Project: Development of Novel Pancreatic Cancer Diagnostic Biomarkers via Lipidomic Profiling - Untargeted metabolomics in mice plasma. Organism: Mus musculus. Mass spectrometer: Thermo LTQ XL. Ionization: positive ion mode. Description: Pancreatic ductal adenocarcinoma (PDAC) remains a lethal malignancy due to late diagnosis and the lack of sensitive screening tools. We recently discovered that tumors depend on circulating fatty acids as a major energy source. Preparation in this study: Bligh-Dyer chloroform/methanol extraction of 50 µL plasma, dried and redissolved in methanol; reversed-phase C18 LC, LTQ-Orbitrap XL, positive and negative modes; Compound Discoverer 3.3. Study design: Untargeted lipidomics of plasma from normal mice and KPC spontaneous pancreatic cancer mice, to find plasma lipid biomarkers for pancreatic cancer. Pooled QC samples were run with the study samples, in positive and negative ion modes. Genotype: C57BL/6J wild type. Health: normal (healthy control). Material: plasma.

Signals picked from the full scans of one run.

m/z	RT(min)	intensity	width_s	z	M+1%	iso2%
695.570	13.43	1.4e6	29	1	48	-
135.101	13.84	4.5e5	5	-	-	-
282.174	13.96	5.0e5	3	-	-	-
282.174	14.03	4.6e5	5	-	-	-
79.075	14.11	5.7e5	7	-	-	-
135.101	14.11	5.0e5	26	-	-	-
171.098	14.28	7.2e5	218	-	-	-
282.174	14.28	5.4e5	10	-	-	-
79.075	14.35	4.7e5	4	-	-	-
282.174	14.37	5.4e5	11	-	-	-
414.267	14.45	4.5e5	8	-	-	-
149.022	14.49	1.3e6	484	-	-	-
79.075	14.54	5.0e5	2	-	-	-
135.101	14.69	5.2e5	41	-	-	-
391.282	14.69	9.7e5	260	-	-	-
83.046	14.71	5.1e5	6	-	-	-
282.174	14.79	5.3e5	38	-	-	-
393.296	14.90	7.0e5	127	-	-	-
413.264	14.91	2.0e6	464	-	-	-
79.075	14.92	4.6e5	15	-	-	-
279.158	15.20	1.7e6	260	-	-	-
157.083	15.20	1.6e6	490	-	-	-
83.046	15.20	6.0e5	3	-	-	-
79.075	15.20	5.7e5	4	-	-	-
226.950	15.30	6.5e5	88	-	-	-
259.189	15.53	1.4e6	394	-	-	-
369.349	15.63	5.0e6	38	1	27	-
671.571	15.63	3.3e6	38	1	46	-
226.950	15.66	6.5e5	21	-	-	-
561.555	16.00	1.4e6	18	-	-	-
281.171	16.43	3.8e6	485	-	-	-
365.301	16.43	9.2e5	471	-	-	-
83.046	16.44	5.7e5	4	-	-	-
301.139	16.44	8.0e6	480	1	16	-
171.098	16.44	6.1e5	90	-	-	-
393.296	16.49	7.5e5	101	-	-	-
309.202	16.57	9.6e5	486	-	-	-
83.046	16.58	5.8e5	11	-	-	-
414.267	16.67	4.4e5	6	-	-	-
83.046	16.81	5.4e5	13	-	-	-
